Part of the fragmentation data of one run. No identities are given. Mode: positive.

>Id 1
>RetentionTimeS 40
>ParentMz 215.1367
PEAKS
145.076=999, 121.066=835, 170.077=744, 110.070=682
159.091=608, 120.078=588, 174.091=473, 195.114=473
151.062=465, 138.094=456, 106.066=428, 154.069=419
108.079=407, 123.069=407, 144.076=395, 113.022=386
119.053=386, 133.074=382, 142.063=382, 175.084=374
171.058=366, 91.054=362, 132.019=358, 185.102=354
134.090=350, 189.100=350, 190.082=337, 97.038=325
170.122=321, 213.128=321, 157.054=308, 102.938=304
138.058=304, 170.922=304, 143.079=300, 93.069=292

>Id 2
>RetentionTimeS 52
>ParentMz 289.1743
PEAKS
289.174=999, 143.118=531, 245.102=344, 189.120=342
178.092=340, 182.082=336, 173.124=318, 197.098=318
110.068=314, 207.064=304, 212.069=302, 108.045=296
130.088=296, 162.087=296, 170.078=292, 211.107=282
158.078=259, 201.118=259, 275.117=259, 147.112=251
184.074=251, 144.097=249, 129.101=243, 151.044=243
202.083=243, 196.102=241, 100.073=239, 136.094=235
122.077=225, 147.047=225, 187.114=223, 152.043=221
182.118=221, 190.073=217, 141.058=215, 214.090=215

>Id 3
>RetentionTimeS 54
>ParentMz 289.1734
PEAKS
289.172=999, 196.105=327, 130.086=238, 160.079=225
101.060=200, 189.119=197, 193.091=189, 109.065=185
143.116=183, 132.100=175, 182.032=173, 123.044=171
246.109=171, 110.095=170, 162.050=170, 191.123=163
216.104=157, 225.067=157, 122.060=147, 161.089=143
173.129=142, 195.097=138, 198.077=137, 92.048=135
163.065=135, 178.092=134, 131.084=133, 213.088=133
162.093=132, 136.036=131, 231.086=130, 172.079=125
245.138=123, 129.102=122, 116.065=121, 136.078=120

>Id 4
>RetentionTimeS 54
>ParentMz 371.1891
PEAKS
371.188=999, 180.100=274, 129.100=197, 157.063=196
148.079=167, 149.000=156, 240.101=151, 154.087=149
198.120=149, 178.088=147, 222.108=147, 352.148=145
195.013=140, 130.048=138, 140.084=138, 269.144=137
115.068=136, 177.080=136, 112.052=135, 120.078=135
142.083=134, 196.060=131, 238.067=131, 112.074=128
139.086=127, 280.114=127, 118.066=125, 192.096=125
204.104=124, 187.071=123, 198.083=123, 152.102=122
177.056=122, 135.095=120, 212.105=120, 105.067=119

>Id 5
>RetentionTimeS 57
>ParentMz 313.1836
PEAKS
311.160=999, 195.068=929, 286.148=914, 136.072=843
129.101=807, 111.049=799, 205.109=625, 178.085=618
211.047=599, 190.081=577, 208.093=555, 123.093=548
192.134=525, 182.106=518, 166.047=507, 213.126=503
221.089=496, 170.056=492, 197.095=488, 156.078=485
268.172=485, 124.075=462, 150.091=459, 255.086=459
120.082=451, 153.070=451, 311.201=444, 148.077=440
251.128=440, 243.062=429, 237.083=426, 230.084=422
110.070=418, 152.106=418, 223.070=414, 223.171=411

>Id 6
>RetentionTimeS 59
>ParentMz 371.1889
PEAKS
371.191=999, 129.101=368, 238.084=252, 200.100=248
152.071=246, 162.091=229, 194.119=217, 210.087=217
176.106=214, 188.107=211, 207.115=205, 240.102=194
369.198=192, 308.069=188, 110.066=185, 175.083=179
246.112=179, 190.099=178, 149.005=176, 172.073=170
94.067=169, 237.123=169, 227.101=167, 296.129=164
324.139=164, 212.105=163, 215.082=163, 355.082=163
111.048=161, 198.075=161, 222.115=161, 136.072=160
241.081=160, 243.135=158, 292.153=158, 206.120=157

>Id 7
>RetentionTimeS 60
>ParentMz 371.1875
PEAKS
371.190=999, 225.124=223, 240.100=222, 195.016=216
250.109=211, 136.073=206, 134.098=204, 150.056=201
242.114=201, 116.069=200, 129.101=200, 197.132=183
311.160=176, 205.093=171, 165.058=159, 166.089=154
144.078=152, 194.124=152, 271.148=152, 260.175=150
146.059=149, 207.976=147, 163.095=145, 226.119=145
222.116=142, 334.122=142, 156.075=141, 204.107=141
321.132=141, 182.078=138, 314.144=138, 149.000=136
212.100=136, 264.118=136, 276.132=136, 146.095=134

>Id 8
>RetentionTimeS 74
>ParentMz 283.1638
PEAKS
283.162=999, 183.111=566, 139.086=250, 162.091=236
136.933=195, 165.055=157, 183.140=157, 181.103=153
137.027=145, 177.060=145, 184.108=145, 189.081=143
146.063=142, 194.068=139, 112.075=138, 136.073=138
210.078=137, 135.095=136, 169.095=136, 154.083=134
233.127=134, 209.047=132, 166.087=130, 175.086=130
237.122=128, 264.088=128, 130.068=127, 206.116=126
161.134=125, 197.132=123, 180.093=122, 120.079=121
162.058=120, 220.097=118, 182.084=117, 157.012=116

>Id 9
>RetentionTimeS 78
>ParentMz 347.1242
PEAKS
167.080=999, 285.133=939, 246.113=522, 120.076=515
345.174=457, 173.058=440, 110.073=430, 229.112=380
273.120=345, 256.089=333, 166.056=316, 207.146=316
138.090=313, 168.064=306, 165.055=293, 202.081=291
135.066=286, 198.086=286, 211.107=278, 163.034=276
244.096=276, 284.127=268, 129.103=266, 241.112=263
226.082=261, 201.072=256, 230.110=249, 175.086=246
245.139=244, 283.105=244, 160.073=241, 186.111=241
139.088=239, 141.102=239, 288.088=234, 156.045=231

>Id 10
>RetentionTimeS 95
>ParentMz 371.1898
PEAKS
371.191=999, 187.102=251, 310.124=210, 129.101=198
223.146=151, 147.073=134, 208.094=126, 164.068=125
208.119=125, 120.079=120, 173.130=120, 270.079=120
124.105=119, 229.149=119, 237.124=116, 167.017=115
356.139=115, 199.056=114, 136.074=112, 210.096=112
150.099=110, 369.249=110, 176.077=109, 134.860=102
162.029=100, 244.098=100, 225.126=97, 163.121=96
245.083=96, 206.843=95, 309.135=95, 159.076=94
186.106=94, 223.112=94, 260.135=94, 319.118=94

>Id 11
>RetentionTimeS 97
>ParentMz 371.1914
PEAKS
371.192=999, 187.108=275, 129.104=271, 136.074=250
110.070=210, 130.085=205, 197.163=204, 120.076=201
208.104=187, 149.006=176, 235.111=175, 200.098=169
114.056=165, 227.113=162, 134.096=158, 275.135=158
241.105=155, 167.032=152, 234.985=151, 251.096=148
252.116=148, 270.134=148, 165.052=147, 198.115=147
183.147=145, 274.085=145, 327.137=145, 326.112=144
268.138=143, 250.120=140, 311.160=140, 253.091=138
293.143=138, 322.087=138, 166.091=137, 199.184=135

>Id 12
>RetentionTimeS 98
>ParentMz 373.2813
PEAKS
371.191=999, 129.102=305, 198.112=272, 197.164=236
132.047=205, 187.105=204, 143.079=202, 271.107=199
214.080=196, 215.103=192, 192.074=187, 276.134=187
124.078=183, 277.063=183, 275.142=176, 328.163=176
193.088=174, 283.129=174, 297.177=174, 226.103=170
149.005=168, 134.095=166, 155.044=166, 313.076=163
210.103=160, 204.082=158, 134.060=156, 176.098=153
274.109=153, 138.094=152, 195.012=152, 209.105=152
164.059=150, 243.089=148, 202.067=147, 180.107=145

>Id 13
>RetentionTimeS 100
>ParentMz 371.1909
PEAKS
371.193=999, 353.187=285, 187.107=223, 283.142=202
130.082=197, 229.149=169, 208.101=168, 147.079=147
146.065=146, 200.107=144, 136.075=139, 356.106=138
273.179=137, 239.078=136, 279.178=131, 211.080=129
197.120=119, 153.003=117, 283.173=117, 260.149=116
352.134=114, 161.075=112, 186.085=112, 171.117=111
335.094=111, 269.135=110, 369.238=108, 176.109=107
268.144=107, 145.083=105, 239.122=105, 244.132=105
150.059=104, 120.078=103, 220.102=101, 114.964=100

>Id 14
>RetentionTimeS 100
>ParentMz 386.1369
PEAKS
386.142=999, 136.076=533, 174.094=405, 182.062=405
110.071=340, 368.129=320, 187.071=307, 143.116=298
173.090=280, 384.145=278, 110.095=273, 165.066=269
211.080=262, 245.166=262, 148.048=258, 322.156=244
317.116=240, 129.102=237, 273.089=237, 278.128=237
284.130=237, 168.099=226, 125.023=222, 308.096=215
171.148=213, 166.030=211, 157.103=208, 298.159=208
140.055=206, 121.064=204, 316.111=204, 226.109=202
257.133=202, 150.046=199, 195.063=199, 201.054=197

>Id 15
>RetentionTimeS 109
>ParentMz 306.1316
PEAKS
306.135=999, 304.117=441, 188.070=355, 288.128=343
225.165=338, 136.076=316, 206.083=291, 128.068=289
207.071=279, 149.064=274, 170.056=274, 148.074=271
291.103=269, 232.075=264, 227.035=261, 184.077=257
258.118=257, 158.062=254, 145.077=252, 145.106=252
231.074=247, 131.048=242, 162.092=242, 129.104=239
159.078=234, 160.071=234, 225.105=225, 276.135=225
244.092=222, 275.124=217, 304.149=215, 175.099=212
120.079=205, 244.120=205, 230.151=202, 110.064=200

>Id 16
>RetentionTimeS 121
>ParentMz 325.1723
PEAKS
207.111=999, 325.177=855, 210.112=249, 278.140=235
189.099=225, 225.121=218, 192.067=216, 176.071=211
190.078=196, 158.986=188, 108.044=187, 191.085=182
159.091=178, 247.101=173, 154.067=172, 199.072=168
124.080=165, 168.071=159, 164.104=155, 209.128=155
180.064=154, 240.097=154, 172.092=150, 226.111=149
139.035=145, 190.108=144, 323.139=144, 71.878=142
196.113=142, 214.127=139, 279.114=137, 107.060=135
191.107=134, 280.162=134, 281.171=134, 289.121=134

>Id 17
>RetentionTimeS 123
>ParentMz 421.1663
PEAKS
421.166=999, 163.034=380, 136.074=339, 305.145=339
208.100=280, 129.105=272, 204.092=268, 229.046=263
260.084=258, 263.119=249, 240.080=241, 319.140=241
387.826=241, 159.076=239, 217.099=234, 404.144=225
259.062=222, 419.146=222, 212.096=220, 279.132=220
261.080=217, 419.227=217, 122.068=215, 236.975=210
263.053=210, 275.182=210, 153.069=194, 404.226=194
419.183=194, 166.058=191, 210.109=189, 291.134=189
191.057=186, 265.068=186, 144.074=184, 220.801=184

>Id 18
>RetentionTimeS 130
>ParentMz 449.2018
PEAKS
449.202=999, 213.072=441, 178.080=370, 136.073=283
173.135=280, 277.169=248, 203.069=233, 157.054=231
121.063=208, 447.171=203, 112.081=195, 184.099=194
153.055=192, 428.074=187, 152.062=183, 312.146=179
273.069=176, 368.248=176, 292.125=174, 281.060=172
287.068=169, 114.065=167, 234.113=167, 331.185=163
351.173=158, 201.086=156, 170.976=152, 197.139=151
214.119=151, 160.010=149, 116.074=147, 185.126=147
285.133=144, 378.066=142, 434.158=142, 191.069=140

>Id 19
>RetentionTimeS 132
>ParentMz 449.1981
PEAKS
449.192=999, 136.073=503, 432.174=386, 159.107=380
180.110=300, 154.087=290, 229.085=286, 226.112=268
150.056=265, 239.100=249, 387.151=249, 447.164=233
431.179=231, 219.113=222, 324.147=222, 184.089=220
189.079=217, 201.116=213, 230.079=213, 130.063=210
221.037=210, 194.078=208, 225.137=208, 259.069=206
215.143=203, 120.078=201, 190.078=201, 279.129=201
173.128=199, 264.004=199, 416.253=197, 203.100=194
253.716=192, 177.109=190, 264.078=187, 166.057=185

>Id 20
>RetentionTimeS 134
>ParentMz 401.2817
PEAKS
401.281=999, 399.210=495, 187.104=463, 384.261=384
134.060=362, 130.062=356, 157.109=310, 225.168=301
115.085=297, 229.152=285, 245.183=285, 159.038=279
170.085=271, 183.154=257, 110.069=251, 157.054=249
239.139=245, 183.123=233, 156.072=230, 226.114=229
243.131=229, 203.083=226, 254.086=225, 252.139=220
215.137=218, 271.179=218, 201.108=214, 307.116=214
381.187=214, 120.082=212, 242.080=212, 286.105=212
188.105=210, 199.053=208, 240.128=206, 175.115=204

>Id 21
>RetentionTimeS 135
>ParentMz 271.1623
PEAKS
271.162=999, 136.076=292, 171.114=197, 154.085=165
169.076=133, 130.063=118, 142.034=110, 156.076=107
215.077=106, 153.095=93, 144.100=91, 120.080=88
94.069=87, 226.087=85, 119.017=82, 157.108=79
153.072=74, 156.098=73, 126.090=72, 170.056=72
108.079=71, 210.058=71, 205.118=70, 188.069=69
101.057=69, 166.126=67, 98.096=66, 198.049=66
150.089=65, 152.068=64, 205.064=64, 242.046=63
121.135=60, 100.074=59, 148.042=59, 166.072=58

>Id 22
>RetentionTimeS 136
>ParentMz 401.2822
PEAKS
399.207=999, 288.194=591, 156.072=516, 187.104=447
401.279=445, 129.099=420, 229.157=410, 112.083=400
399.163=398, 167.032=349, 176.102=337, 157.133=315
217.118=315, 187.071=313, 111.075=310, 372.193=308
238.092=305, 236.146=300, 183.145=296, 241.123=279
136.075=276, 110.073=271, 168.064=271, 209.103=271
120.079=264, 182.092=259, 208.127=244, 225.168=244
95.051=242, 158.090=242, 199.027=242, 264.139=242
367.141=242, 386.105=239, 146.116=237, 340.186=237

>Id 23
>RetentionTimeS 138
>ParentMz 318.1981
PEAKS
159.110=999, 136.073=313, 110.069=177, 298.113=152
147.042=147, 114.091=144, 216.098=143, 113.073=142
181.095=136, 108.072=129, 187.108=129, 241.104=128
132.100=127, 135.049=127, 176.056=125, 157.077=122
159.146=122, 129.097=120, 146.063=115, 187.084=113
217.031=112, 273.122=112, 160.112=110, 247.141=105
150.059=104, 177.124=103, 204.062=103, 272.136=103
284.083=102, 217.150=100, 302.129=99, 316.156=99
198.054=97, 251.099=96, 173.125=94, 316.116=92

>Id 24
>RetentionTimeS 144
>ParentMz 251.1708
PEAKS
251.173=999, 151.122=821, 133.064=312, 232.105=263
164.080=175, 152.127=163, 123.090=159, 188.063=158
192.102=158, 110.072=152, 249.120=144, 214.090=142
136.071=135, 105.066=132, 232.129=128, 165.106=124
120.075=115, 165.019=108, 208.040=108, 138.058=106
205.153=106, 195.084=104, 177.024=103, 181.060=103
159.073=102, 132.086=100, 180.110=100, 185.041=99
134.058=98, 99.874=96, 188.961=96, 228.021=96
103.042=95, 123.059=95, 130.089=95, 155.038=95

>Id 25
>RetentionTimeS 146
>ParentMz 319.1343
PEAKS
159.110=999, 173.126=457, 319.135=372, 160.118=218
129.099=180, 110.072=173, 277.125=170, 128.105=161
213.105=158, 114.091=141, 261.132=140, 228.061=128
130.064=111, 158.058=111, 217.118=107, 133.098=105
166.096=104, 160.097=104, 175.123=104, 189.076=104
217.090=103, 161.102=98, 302.141=98, 169.061=97
231.115=96, 219.119=94, 181.103=92, 220.076=92
132.039=91, 136.081=91, 260.115=91, 156.075=90
257.069=90, 257.103=89, 207.112=88, 231.165=88

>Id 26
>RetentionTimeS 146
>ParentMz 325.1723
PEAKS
207.110=999, 325.172=556, 208.111=240, 189.099=141
225.124=131, 120.079=106, 107.060=104, 195.013=92
108.046=81, 129.100=79, 183.117=76, 211.106=75
136.075=74, 129.071=67, 210.108=67, 146.090=65
110.064=64, 240.136=64, 122.057=63, 163.035=62
290.118=62, 112.084=61, 132.080=60, 218.079=60
184.039=59, 206.082=59, 235.019=58, 142.070=57
139.084=57, 101.061=56, 147.055=55, 139.037=54
137.064=53, 198.087=53, 223.108=53, 191.093=52

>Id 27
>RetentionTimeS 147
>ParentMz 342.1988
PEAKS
200.137=999, 136.072=816, 138.090=751, 326.088=704
202.084=658, 169.094=649, 132.077=594, 152.069=594
222.088=559, 110.071=551, 210.118=512, 180.124=508
239.118=504, 241.151=504, 311.111=500, 124.076=495
182.077=495, 228.090=495, 116.065=487, 120.077=482
129.102=478, 295.096=478, 156.076=470, 146.088=465
188.066=465, 141.103=461, 266.134=461, 186.086=457
155.114=452, 127.086=440, 130.089=440, 166.081=440
186.122=435, 150.089=431, 160.073=431, 295.160=431

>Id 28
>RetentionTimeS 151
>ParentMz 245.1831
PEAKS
197.068=999, 215.079=603, 170.057=279, 198.071=171
171.058=110, 142.064=92, 115.054=91, 179.058=91
216.083=80, 136.072=72, 144.042=70, 126.091=62
129.102=62, 225.065=59, 172.081=59, 132.097=51
143.070=51, 180.060=50, 181.073=50, 159.049=50
159.078=49, 145.070=48, 169.073=47, 120.079=45
111.094=43, 199.092=41

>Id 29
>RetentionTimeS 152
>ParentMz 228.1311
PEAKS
212.033=999, 158.025=611, 126.055=364, 129.104=355
154.080=339, 108.044=337, 213.038=310, 150.079=299
144.078=292, 107.049=283, 226.106=245, 197.098=236
158.093=234, 209.089=231, 206.967=218, 138.049=215
159.021=211, 154.060=209, 161.059=204, 112.076=198
215.049=182, 147.086=171, 213.103=171, 105.070=168
151.005=166, 109.027=164, 145.081=162, 175.104=162
176.978=162, 121.093=159, 125.037=159, 151.083=159
106.962=157, 107.010=157, 100.080=155, 168.080=155

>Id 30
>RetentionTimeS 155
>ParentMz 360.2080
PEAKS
215.134=999, 163.038=796, 183.108=665, 197.126=641
156.077=629, 283.058=578, 201.121=563, 255.062=521
129.067=440, 198.111=438, 129.102=379, 138.086=350
170.113=340, 177.050=328, 299.161=323, 102.053=315
358.157=307, 217.085=301, 110.070=295, 191.030=279
188.071=275, 229.097=271, 132.102=264, 256.066=264
136.075=260, 192.101=258, 225.118=256, 210.091=252
139.082=250, 227.117=248, 358.126=246, 137.018=244
152.106=242, 177.097=242, 165.060=238, 232.112=236

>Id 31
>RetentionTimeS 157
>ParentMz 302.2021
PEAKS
157.131=999, 129.101=375, 136.074=295, 204.066=212
134.059=199, 285.121=189, 110.071=179, 137.055=176
176.025=171, 138.089=159, 215.133=159, 143.116=153
195.089=153, 225.089=152, 250.134=147, 130.061=144
231.107=143, 257.141=143, 205.084=140, 255.064=140
164.037=139, 134.093=137, 142.082=137, 217.082=137
153.062=131, 160.077=129, 130.078=128, 148.122=128
207.085=127, 115.046=125, 214.085=124, 138.065=123
241.097=123, 256.091=123, 171.112=121, 176.071=120

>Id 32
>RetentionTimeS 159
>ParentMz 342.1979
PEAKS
136.072=999, 129.100=802, 283.058=757, 159.090=586
223.104=568, 137.021=521, 281.119=515, 255.064=505
205.099=482, 161.091=479, 208.092=472, 143.114=461
198.110=437, 138.053=434, 140.068=425, 237.051=422
175.084=419, 184.129=416, 165.054=413, 98.094=401
167.110=398, 194.072=398, 297.155=392, 186.128=386
277.153=386, 296.149=377, 185.051=371, 139.087=362
195.082=362, 256.064=356, 181.136=353, 179.113=350
254.074=347, 242.073=344, 120.082=341, 148.077=341

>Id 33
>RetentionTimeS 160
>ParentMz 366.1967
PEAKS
120.079=999, 136.074=454, 233.160=277, 157.132=273
350.145=269, 139.035=251, 129.102=239, 347.157=219
364.145=218, 155.011=215, 263.091=212, 348.144=205
312.136=199, 110.069=197, 364.185=189, 185.094=186
220.125=183, 184.111=180, 166.081=175, 178.092=175
288.088=173, 266.121=169, 230.086=166, 247.045=160
304.125=158, 154.050=157, 165.051=153, 205.093=150
141.097=148, 135.089=146, 195.077=145, 177.062=144
216.097=143, 208.105=141, 258.100=141, 127.039=140

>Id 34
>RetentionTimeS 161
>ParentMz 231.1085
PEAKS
158.095=999, 143.072=679, 168.077=318, 144.076=304
159.097=253, 154.064=230, 170.090=190, 130.064=178
157.089=164, 129.103=140, 167.070=138, 156.079=136
133.078=123, 161.107=112, 185.075=110, 188.069=106
146.059=97, 212.067=96, 172.077=94, 223.131=94
131.070=91, 141.074=90, 173.104=90, 110.075=88
161.058=88, 183.145=86, 191.033=86, 160.885=79
213.043=79, 140.084=78, 139.900=77, 212.030=77
117.039=76, 119.057=76, 195.059=75, 58.966=73

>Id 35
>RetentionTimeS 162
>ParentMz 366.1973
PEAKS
120.079=999, 157.131=589, 136.077=367, 364.166=325
129.101=322, 121.062=237, 150.055=212, 176.103=206
225.123=197, 122.117=182, 159.088=179, 110.070=177
121.080=168, 194.119=167, 271.130=167, 182.080=165
188.099=164, 164.071=162, 237.132=157, 290.100=155
177.055=153, 150.090=152, 204.056=149, 153.060=147
187.142=147, 171.102=145, 156.077=142, 350.113=142
130.081=140, 208.048=140, 280.139=140, 316.145=140
130.065=139, 168.082=138, 240.126=137, 233.103=135

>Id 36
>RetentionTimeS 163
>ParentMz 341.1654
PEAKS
341.166=999, 205.095=294, 277.150=275, 241.119=246
223.102=186, 187.085=173, 110.072=171, 283.057=171
136.073=170, 237.050=166, 323.153=154, 123.051=153
255.064=151, 120.082=148, 150.055=141, 164.073=138
295.158=135, 153.056=133, 226.108=132, 305.153=130
211.068=126, 254.135=126, 178.081=121, 269.124=121
137.024=119, 173.078=118, 239.097=118, 122.057=116
268.078=114, 339.142=111, 176.069=107, 194.082=106
161.065=105, 197.100=105, 127.038=103, 143.111=103

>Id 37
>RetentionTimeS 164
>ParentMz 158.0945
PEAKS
143.072=999, 146.056=237, 116.062=230, 144.073=219
115.054=214, 130.067=203, 117.057=194, 158.097=185
142.062=164, 129.066=118, 148.083=118, 128.043=114
141.071=112, 100.931=110, 106.059=109, 128.063=109
149.084=103, 124.073=102, 129.041=100, 156.077=100
148.032=94, 120.039=93, 121.891=91, 104.052=89
138.058=89, 139.048=85, 103.053=75, 76.029=66
154.061=59, 117.931=55

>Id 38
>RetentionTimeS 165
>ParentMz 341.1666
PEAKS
341.166=999, 241.116=396, 136.073=326, 205.094=319
283.060=277, 223.107=276, 323.155=270, 129.103=246
295.159=229, 277.117=201, 237.051=192, 227.120=186
187.082=180, 110.070=178, 265.051=177, 208.102=172
339.185=169, 163.035=152, 175.117=149, 178.086=146
325.073=140, 174.090=139, 277.151=138, 233.085=137
163.071=133, 193.096=133, 164.070=132, 238.057=131
148.080=129, 141.114=127, 229.113=127, 116.070=124
111.077=116, 120.058=116, 131.070=116, 101.055=115

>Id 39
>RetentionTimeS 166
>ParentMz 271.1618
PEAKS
271.161=999, 225.155=321, 129.101=235, 136.075=215
120.078=201, 180.099=200, 105.069=195, 242.161=171
183.110=164, 198.076=162, 124.071=159, 91.055=158
118.062=155, 169.020=155, 153.064=153, 213.054=144
149.107=142, 154.086=142, 108.082=139, 123.046=138
193.121=138, 195.089=136, 121.062=134, 199.107=133
147.046=132, 171.035=131, 101.058=128, 110.069=128
156.134=128, 126.090=127, 134.054=127, 254.060=127
138.013=125, 244.081=125, 121.086=123, 178.091=122

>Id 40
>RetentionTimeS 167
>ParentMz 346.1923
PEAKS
201.121=999, 187.106=640, 156.099=477, 141.100=472
302.112=316, 120.083=311, 138.087=306, 293.090=293
142.085=292, 283.095=285, 211.102=275, 330.131=256
329.112=251, 344.156=251, 183.113=248, 195.086=244
129.098=243, 192.066=242, 202.124=213, 235.081=213
221.064=212, 230.121=208, 219.102=203, 170.060=201
190.086=195, 175.118=194, 284.098=193, 183.086=192
311.104=190, 224.092=189, 235.107=189, 108.041=180
253.075=177, 237.126=176, 180.107=172, 328.107=171

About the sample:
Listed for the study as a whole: Homo sapiens, Rattus norvegicus
MS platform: maXis
Preparation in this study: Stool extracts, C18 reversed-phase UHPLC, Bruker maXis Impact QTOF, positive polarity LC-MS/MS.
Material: stool
Method: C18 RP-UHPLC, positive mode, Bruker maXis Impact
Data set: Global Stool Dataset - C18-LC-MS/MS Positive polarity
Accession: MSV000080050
